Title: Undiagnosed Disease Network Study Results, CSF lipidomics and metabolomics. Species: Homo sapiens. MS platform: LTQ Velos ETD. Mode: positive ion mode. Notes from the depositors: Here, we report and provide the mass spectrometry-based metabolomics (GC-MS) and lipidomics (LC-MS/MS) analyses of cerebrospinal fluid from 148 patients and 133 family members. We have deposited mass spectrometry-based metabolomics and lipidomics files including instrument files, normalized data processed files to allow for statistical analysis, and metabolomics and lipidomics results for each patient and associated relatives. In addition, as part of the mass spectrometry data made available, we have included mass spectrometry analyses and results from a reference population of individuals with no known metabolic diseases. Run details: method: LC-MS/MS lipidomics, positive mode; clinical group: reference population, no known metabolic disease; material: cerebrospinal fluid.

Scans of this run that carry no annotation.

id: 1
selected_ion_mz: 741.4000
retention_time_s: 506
mass/charge | abundance
:-: | :-:
683.3497 | 999
627.2868 | 400
684.3530 | 246
741.3958 | 199
369.1844 | 145
628.2916 | 86

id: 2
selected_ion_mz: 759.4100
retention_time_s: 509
mass/charge | abundance
:-: | :-:
401.2107 | 999
283.2644 | 690
701.3609 | 345
284.2678 | 235
245.0950 | 129
133.0866 | 74
241.0635 | 67
371.2014 | 49
184.0740 | 42

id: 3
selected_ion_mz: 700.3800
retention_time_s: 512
mass/charge | abundance
:-: | :-:
401.1923 | 999
683.4313 | 532
682.3941 | 125
644.3007 | 71
645.3458 | 58
371.2207 | 44

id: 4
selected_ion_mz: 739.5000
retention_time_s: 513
mass/charge | abundance
:-: | :-:
739.5034 | 999
521.3358 | 142
219.1754 | 105
303.1676 | 32
170.0568 | 26
721.4944 | 8
388.2252 | 6

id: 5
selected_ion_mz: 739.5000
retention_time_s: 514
mass/charge | abundance
:-: | :-:
521.3300 | 999
219.1455 | 275
303.1470 | 132
522.2974 | 88
721.4760 | 69

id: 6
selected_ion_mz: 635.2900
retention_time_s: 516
mass/charge | abundance
:-: | :-:
579.2745 | 999
626.9387 | 981
353.1769 | 981
618.5173 | 611
617.3768 | 351
575.2576 | 223
577.4956 | 109
572.7726 | 55
355.2707 | 54
591.3450 | 45
298.7378 | 44
616.5166 | 43
505.2940 | 41
599.3952 | 41

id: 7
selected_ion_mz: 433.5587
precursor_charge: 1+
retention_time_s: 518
mass/charge | abundance
:-: | :-:
133.0836 | 999
114.0666 | 43

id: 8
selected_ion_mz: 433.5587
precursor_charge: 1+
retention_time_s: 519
mass/charge | abundance
:-: | :-:
133.0508 | 999
415.4548 | 202
223.1346 | 72
401.2675 | 42
416.3122 | 40

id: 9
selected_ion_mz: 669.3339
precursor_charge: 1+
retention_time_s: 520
mass/charge | abundance
:-: | :-:
369.1845 | 999
613.2719 | 930
557.2086 | 557
669.3353 | 411
313.1215 | 325
181.0269 | 188
283.1107 | 119
245.0951 | 80
501.1467 | 41

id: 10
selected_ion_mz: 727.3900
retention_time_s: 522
mass/charge | abundance
:-: | :-:
669.3528 | 999
671.3103 | 411
667.3904 | 244
709.2650 | 186
651.4644 | 124
427.2651 | 119
668.4733 | 104
710.2386 | 83
539.1448 | 64
691.6165 | 55
527.0827 | 52
718.2185 | 49
525.4321 | 44
683.1121 | 44

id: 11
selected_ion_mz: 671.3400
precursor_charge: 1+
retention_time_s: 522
mass/charge | abundance
:-: | :-:
370.1879 | 999
614.2760 | 920
369.1849 | 727
615.2781 | 635
558.2131 | 605
559.2155 | 349
371.1904 | 340
181.0271 | 333
313.1217 | 304
671.3414 | 301
314.1253 | 284
363.1741 | 272
557.2094 | 157
283.1110 | 133

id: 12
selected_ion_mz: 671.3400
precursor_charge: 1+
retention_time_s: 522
mass/charge | abundance
:-: | :-:
614.2804 | 999
615.1570 | 253
558.2996 | 48
370.2809 | 45
